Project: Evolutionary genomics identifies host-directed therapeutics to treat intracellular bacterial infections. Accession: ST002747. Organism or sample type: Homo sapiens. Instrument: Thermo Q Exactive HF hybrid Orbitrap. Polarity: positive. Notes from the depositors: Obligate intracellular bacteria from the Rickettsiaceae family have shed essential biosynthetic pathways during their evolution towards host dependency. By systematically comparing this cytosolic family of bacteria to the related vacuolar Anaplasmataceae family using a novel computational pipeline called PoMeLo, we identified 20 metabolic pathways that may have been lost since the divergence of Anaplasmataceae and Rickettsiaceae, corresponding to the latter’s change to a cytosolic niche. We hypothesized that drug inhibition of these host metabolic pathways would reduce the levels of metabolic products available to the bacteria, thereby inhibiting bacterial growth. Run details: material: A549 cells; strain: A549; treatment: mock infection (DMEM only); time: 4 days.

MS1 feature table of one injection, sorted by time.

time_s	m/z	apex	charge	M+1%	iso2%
373	853.681	1.8e6	-	-	-
373	767.580	1.8e6	-	-	-
374	890.662	8.8e6	1	45	21
374	550.629	4.7e6	1	52	-
374	1522.216	2.6e6	-	-	-
374	762.226	1.9e6	-	-	-
375	758.570	9.1e6	1	37	-
375	804.591	2.5e6	1	63	-
375	1528.169	2.0e6	-	-	-
375	1546.213	5.3e6	1	108	-
375	1520.184	2.7e6	1	75	-
375	827.668	2.4e6	1	66	64
375	742.570	1.9e6	-	-	-
375	563.540	1.5e6	-	-	-
376	789.877	6.7e6	1	55	-
376	936.652	2.1e6	-	-	-
376	782.470	1.6e6	-	-	-
376	787.341	5.9e6	1	44	-
376	788.976	2.9e6	-	-	-
377	1492.165	7.6e6	1	82	45
377	788.263	3.0e6	-	-	-
377	1543.188	9.0e6	-	-	-
377	789.689	8.6e6	-	-	-
377	789.021	8.1e6	1	49	-
377	889.739	3.5e6	1	77	-
377	789.195	2.3e6	-	-	-
377	876.726	2.2e6	-	-	-
377	394.314	1.6e6	-	-	-
378	789.033	6.4e6	2	155	-
378	789.551	8.3e6	-	-	-
378	788.225	7.1e6	3	206	-
378	789.227	3.2e6	2	120	-
378	394.063	1.8e6	-	-	-
378	394.300	1.7e6	-	-	-
378	1544.190	6.1e6	-	-	-
378	1519.183	4.8e6	-	-	-
378	788.238	4.0e6	-	-	-
378	875.722	3.4e6	-	-	-
378	794.839	2.3e6	-	-	-
378	1523.220	1.7e6	-	-	-
378	394.050	1.7e6	-	-	-
379	1542.180	1.0e7	-	-	-
379	848.654	7.7e6	-	-	-
379	810.600	6.2e6	1	76	-
379	731.577	5.2e6	-	-	-
380	301.787	4.5e6	-	-	-
380	789.509	3.1e6	-	-	-
380	1545.194	2.0e6	-	-	-
380	794.881	1.6e6	-	-	-
380	849.657	3.7e6	-	-	-
380	1574.250	2.7e6	1	106	-
380	842.589	1.6e6	-	-	-
380	1582.238	1.4e6	-	-	-
381	827.636	5.1e6	-	-	-
381	846.671	4.5e6	1	51	-
381	1529.173	2.5e6	1	95	-
381	814.215	1.7e6	-	-	-
381	629.551	6.9e6	1	41	-
381	1499.126	3.7e6	1	83	-
381	1532.190	1.3e6	-	-	-
382	1587.251	5.7e6	1	54	36
382	1510.120	2.1e6	1	90	52
382	792.554	1.7e6	-	-	-
382	635.545	4.2e6	-	-	-
382	549.488	3.1e6	1	33	-
382	1566.155	1.5e6	1	147	-
382	820.591	1.4e6	-	-	-
383	1568.202	4.5e6	1	110	65
383	785.625	3.6e6	-	-	-
383	1498.122	3.4e6	-	-	-
383	1531.188	2.2e6	-	-	-
383	871.692	1.9e6	-	-	-
383	858.673	1.7e6	-	-	-
383	1556.198	1.4e6	-	-	-
383	852.650	3.6e6	-	-	-
383	873.692	3.1e6	-	-	-
383	793.558	8.8e5	-	-	-
383	634.541	8.2e6	-	-	-
383	1490.119	1.6e6	1	88	-
383	813.296	1.1e6	-	-	-
384	804.592	9.2e6	-	-	-
384	836.614	6.4e6	1	63	-
384	766.577	5.9e6	1	52	-
384	1484.921	3.8e6	1	96	-
384	815.545	2.0e6	-	-	-
384	806.600	1.7e6	-	-	-
384	879.665	1.1e6	-	-	-
384	732.584	9.0e5	-	-	-
384	819.596	6.3e6	-	-	-
384	870.623	3.4e6	1	60	-
384	820.620	2.1e6	1	73	-
384	808.623	1.5e6	-	-	-
384	611.646	1.4e6	-	-	-
384	538.539	1.4e6	-	-	-
384	815.954	1.4e6	-	-	-
384	901.739	1.3e6	-	-	-
384	638.657	1.1e6	-	-	-
384	830.674	8.5e5	-	-	-
385	872.688	3.8e6	-	-	-
385	915.754	1.5e6	1	60	-
385	856.690	1.5e6	-	-	-
385	1592.199	1.4e6	1	97	-
385	1549.138	1.1e6	-	-	-
385	1546.192	8.0e5	-	-	-
385	1590.248	8.0e5	-	-	-
385	890.663	7.5e6	1	66	22
385	805.595	5.1e6	-	-	-
385	791.563	1.5e6	-	-	-
385	745.595	1.3e6	-	-	-
385	579.535	1.2e6	-	-	-
385	1577.214	1.0e6	-	-	-
385	847.643	2.8e6	-	-	-
385	643.531	9.9e5	-	-	-
386	750.559	4.5e6	-	-	-
386	681.484	2.6e6	-	-	-
386	833.652	1.7e6	-	-	-
386	836.655	1.6e6	-	-	-
386	665.513	1.4e6	1	50	-
386	862.630	1.4e6	-	-	-
386	588.533	1.2e6	-	-	-
386	902.739	1.0e6	-	-	-
386	789.577	8.6e5	-	-	-
386	795.609	7.9e5	-	-	-
386	787.672	8.4e6	1	33	-
386	548.541	5.9e6	1	44	-
386	1281.843	3.7e6	1	60	36
386	537.536	2.8e6	-	-	-
386	703.577	8.5e5	-	-	-
386	665.461	7.7e5	-	-	-
387	878.663	2.0e6	-	-	-
387	624.641	1.1e6	-	-	-
387	823.469	9.0e5	-	-	-
387	632.473	8.2e5	-	-	-
387	846.642	4.5e6	-	-	-
387	550.556	1.4e6	1	34	-
387	593.515	1.3e6	-	-	-
387	639.575	1.0e6	-	-	-
387	653.657	7.9e5	-	-	-
387	761.656	7.6e6	1	44	17
387	615.497	6.7e6	1	42	-
387	1524.136	4.6e6	1	96	-
387	589.481	3.5e6	1	40	-
387	575.503	3.5e6	1	47	-
387	1535.181	3.1e6	1	47	-
387	1466.118	2.1e6	1	52	-
387	854.675	1.6e6	1	59	-
387	1516.128	1.6e6	-	-	-
387	782.651	1.5e6	-	-	-
387	1590.169	1.3e6	1	77	-
387	1474.122	1.3e6	1	98	-
387	719.577	1.2e6	-	-	-
387	863.635	8.6e5	-	-	-
387	899.706	7.8e5	-	-	-
388	1557.231	3.3e6	1	98	58
388	1542.183	5.8e6	1	106	-
388	1560.193	4.9e6	1	94	62
388	339.289	4.7e6	-	-	-
388	311.258	3.5e6	1	27	-
388	313.274	2.9e6	1	20	-
388	1550.198	1.6e6	1	78	-
388	756.634	1.6e6	-	-	-
388	1181.987	1.5e6	1	70	-
388	1155.973	9.1e5	-	-	-
389	1462.121	1.9e6	1	110	-
389	721.594	1.8e6	-	-	-
389	717.563	5.7e6	1	59	-
389	1586.210	4.2e6	1	93	54
389	1532.206	1.9e6	1	85	-
389	783.654	9.6e5	-	-	-
390	760.585	9.4e6	-	-	-
390	837.686	8.6e6	1	57	19
390	810.638	5.2e6	-	-	-
390	768.552	3.6e6	-	-	-
390	833.674	3.2e6	1	38	-
390	1534.178	2.6e6	-	-	-
390	301.787	2.4e6	-	-	-
390	747.728	1.7e6	1	52	-
390	848.692	1.3e6	-	-	-
390	688.550	8.3e5	-	-	-
390	789.667	7.9e5	-	-	-
390	786.600	4.7e6	-	-	-
390	664.458	2.3e6	-	-	-
390	898.700	1.5e6	-	-	-
390	755.619	8.3e5	-	-	-
390	510.525	2.9e6	-	-	-
390	613.555	1.8e6	1	45	-
390	1508.145	1.6e6	1	87	65
390	827.634	1.4e6	-	-	-
390	1476.133	1.4e6	-	-	-
390	1154.761	1.1e6	-	-	-
390	776.557	9.7e5	-	-	-
391	301.792	6.1e6	-	-	-
391	847.689	2.9e6	-	-	-
391	1339.077	1.8e6	1	69	-
391	821.653	1.2e6	-	-	-
391	746.958	9.2e5	-	-	-
391	1529.167	8.3e5	1	144	-
391	761.589	4.7e6	-	-	-
391	1542.156	2.6e6	-	-	-
391	874.668	2.1e6	1	62	-
391	769.555	1.9e6	-	-	-
391	805.641	1.7e6	-	-	-
391	746.188	1.6e6	-	-	-
391	853.651	1.5e6	-	-	-
391	1464.130	1.5e6	-	-	-
391	733.558	1.5e6	-	-	-
391	750.587	1.4e6	-	-	-
391	1514.117	1.4e6	1	70	-
391	1513.139	8.4e5	-	-	-
391	775.594	8.0e5	-	-	-
392	784.586	6.4e6	1	50	-
392	1518.155	6.3e6	-	-	-
392	1468.926	5.0e6	1	104	42
392	1526.157	3.7e6	1	90	44
392	1520.161	3.2e6	-	-	-
392	1548.197	1.9e6	1	100	-
392	631.471	1.9e6	-	-	-
392	511.528	1.0e6	-	-	-
392	601.519	9.1e5	-	-	-
392	622.542	7.4e5	-	-	-
392	1544.204	5.1e6	-	-	-
392	337.274	1.6e6	-	-	-
392	1569.179	1.5e6	-	-	-
392	340.293	1.3e6	-	-	-
392	1208.003	1.2e6	1	111	-
392	797.589	5.5e6	-	-	-
392	1485.953	4.2e6	1	76	41
392	819.648	1.4e6	-	-	-
392	639.573	8.4e5	-	-	-
393	916.680	2.9e6	-	-	-
393	856.691	2.6e6	-	-	-
393	809.670	1.3e6	-	-	-
393	592.567	1.1e6	-	-	-
393	641.512	1.6e6	-	-	-
393	496.509	1.0e6	-	-	-
394	820.621	2.6e6	1	52	-
394	818.642	2.2e6	-	-	-
394	1552.199	1.9e6	-	-	-
394	1586.237	1.2e6	-	-	-
394	1560.225	1.2e6	-	-	-
394	1291.861	1.1e6	1	105	-
394	869.674	1.1e6	-	-	-
394	1596.258	1.2e6	1	86	-
394	301.797	2.3e6	-	-	-
394	772.233	1.6e6	2	101	-
394	857.694	1.1e6	-	-	-
394	1595.218	9.7e5	-	-	-
395	794.604	8.4e6	-	-	-
395	808.666	2.8e6	-	-	-
395	917.683	2.2e6	-	-	-
395	773.841	1.9e6	1	43	-
395	942.696	1.1e6	1	59	-
395	1587.246	8.3e5	-	-	-
395	1287.826	8.0e5	-	-	-
395	1570.254	7.0e6	1	100	66
395	813.650	1.5e6	-	-	-
395	735.573	7.3e5	-	-	-
396	742.575	3.7e6	1	54	-
396	631.567	9.8e5	-	-	-
396	773.241	8.9e5	-	-	-
396	1574.255	2.7e6	1	82	-
396	1282.873	2.4e6	1	63	-
396	859.727	1.6e6	1	51	-
396	1559.249	7.5e5	-	-	-
397	757.591	7.5e6	1	27	-
397	795.607	4.0e6	-	-	-
397	876.684	1.7e6	-	-	-
397	858.622	1.5e6	-	-	-
397	1494.191	1.1e6	-	-	-
397	794.567	8.3e5	-	-	-
397	1561.231	8.2e5	-	-	-
397	848.615	2.4e6	-	-	-
397	1588.263	1.9e6	-	-	-
397	873.742	1.5e6	-	-	-
397	771.389	1.0e6	-	-	-
397	825.687	7.0e6	1	67	27
397	806.675	4.5e6	1	47	-
397	811.638	1.8e6	-	-	-
397	734.569	1.8e6	-	-	-
397	747.444	1.5e6	-	-	-
397	749.777	1.4e6	1	54	-
397	849.742	1.2e6	1	73	-
397	772.997	7.6e5	-	-	-
398	783.608	3.0e6	-	-	-
398	804.590	2.0e6	1	55	-
398	749.784	1.3e6	1	60	-
398	835.727	1.1e6	1	69	-
398	1495.190	1.0e6	-	-	-
398	812.613	7.9e5	-	-	-
398	1526.175	4.2e6	1	75	-
398	748.241	1.5e6	-	-	-
398	849.618	1.5e6	-	-	-
398	968.711	7.7e5	-	-	-
399	770.604	8.7e6	1	49	-
399	868.670	4.4e6	-	-	-
399	642.546	1.6e6	1	53	-
399	877.689	8.4e5	-	-	-
399	1150.783	8.0e5	-	-	-
399	822.637	8.4e6	1	63	-
399	1502.190	8.1e6	1	88	52
399	787.672	3.6e6	1	50	-
399	301.788	2.5e6	-	-	-
399	1589.267	2.2e6	1	39	-
399	1577.275	1.7e6	1	32	-
399	712.588	1.2e6	-	-	-
399	1563.251	1.0e6	-	-	-
400	815.691	2.0e6	-	-	-
400	1500.141	1.3e6	1	58	-
400	748.450	8.1e5	-	-	-
400	1508.141	7.2e6	1	82	40
400	301.792	6.3e6	-	-	-
400	1553.202	2.5e6	-	-	-
400	1556.225	2.1e6	1	71	-
400	1151.810	1.3e6	1	72	-
400	1532.219	1.0e6	-	-	-
400	1554.220	4.0e6	-	-	-
400	1576.278	2.3e6	-	-	-
400	1534.155	1.7e6	1	101	76
401	776.560	3.1e6	1	38	-
401	301.797	2.7e6	-	-	-
401	686.572	2.6e6	1	54	-
401	363.289	8.2e5	-	-	-
401	1570.236	8.1e5	-	-	-
401	1134.789	5.2e6	1	64	30
401	613.556	2.6e6	1	38	-
401	610.625	2.5e6	1	40	-
401	638.656	2.1e6	-	-	-
401	774.227	1.5e6	-	-	-
401	623.620	1.4e6	-	-	-
401	855.701	1.4e6	-	-	-
401	605.585	1.1e6	-	-	-
401	568.570	9.3e5	-	-	-
402	1573.272	4.6e6	1	116	102
402	587.549	1.5e6	-	-	-
402	282.279	1.1e6	-	-	-
402	774.293	8.8e5	-	-	-
402	857.700	8.0e5	-	-	-
402	819.677	7.8e5	-	-	-
402	1555.224	3.0e6	-	-	-
402	775.862	1.7e6	1	57	-
402	773.397	1.7e6	1	50	-
402	834.696	1.4e6	-	-	-
402	1580.232	9.7e5	-	-	-
402	1562.244	9.3e5	-	-	-
403	1108.774	1.7e6	1	72	-
403	785.588	9.2e5	-	-	-
403	821.622	7.8e5	-	-	-
403	861.742	1.7e6	1	74	-
403	624.642	1.2e6	-	-	-
403	812.654	8.1e6	1	27	-
403	854.664	6.5e6	-	-	-
403	750.560	5.7e6	-	-	-
403	875.757	1.7e6	1	43	-
403	812.591	1.5e6	1	50	-
403	983.740	1.2e6	1	56	-
403	639.659	1.2e6	-	-	-
403	598.541	8.1e5	-	-	-
404	832.691	8.7e6	1	51	-
404	818.674	1.9e6	-	-	-
404	807.610	1.7e6	-	-	-
404	832.610	1.4e6	1	49	-
404	1415.142	8.3e5	1	84	-
404	735.573	7.5e5	-	-	-
405	1423.147	1.3e6	1	105	46
405	641.512	1.9e6	-	-	-
405	846.636	1.2e6	1	54	-
405	1276.046	9.1e5	-	-	-
405	914.662	8.8e5	1	44	-
405	300.144	7.2e5	-	-	-
406	609.525	3.4e6	-	-	-
406	672.590	3.0e6	1	43	-
406	385.274	2.7e6	1	29	-
406	855.665	2.6e6	1	30	-
406	624.557	2.3e6	1	44	-
406	663.576	4.8e6	-	-	-
406	704.559	4.3e6	1	48	-
406	751.563	2.8e6	-	-	-
406	667.528	1.8e6	1	42	-
406	728.655	8.9e5	1	65	-
406	658.578	7.4e5	-	-	-
406	794.643	6.2e6	1	53	-
406	764.575	5.7e6	-	-	-
406	665.491	2.2e6	1	35	-
406	311.237	1.8e6	-	-	-
406	675.533	1.7e6	1	66	-
406	642.516	9.1e5	-	-	-
406	784.619	8.1e5	1	50	-
406	708.512	7.5e5	-	-	-
407	787.640	1.7e6	-	-	-
407	858.706	3.8e6	1	50	22
407	653.551	3.0e6	1	60	-
407	752.559	2.7e6	1	47	-
407	1504.205	1.8e6	1	105	54
407	876.685	1.8e6	1	55	-
408	916.680	2.3e6	-	-	-
408	1530.223	3.4e6	1	82	47
408	796.664	1.4e6	-	-	-
408	1486.157	9.1e5	1	87	-
408	920.701	7.3e5	-	-	-
409	799.673	6.2e6	-	-	-
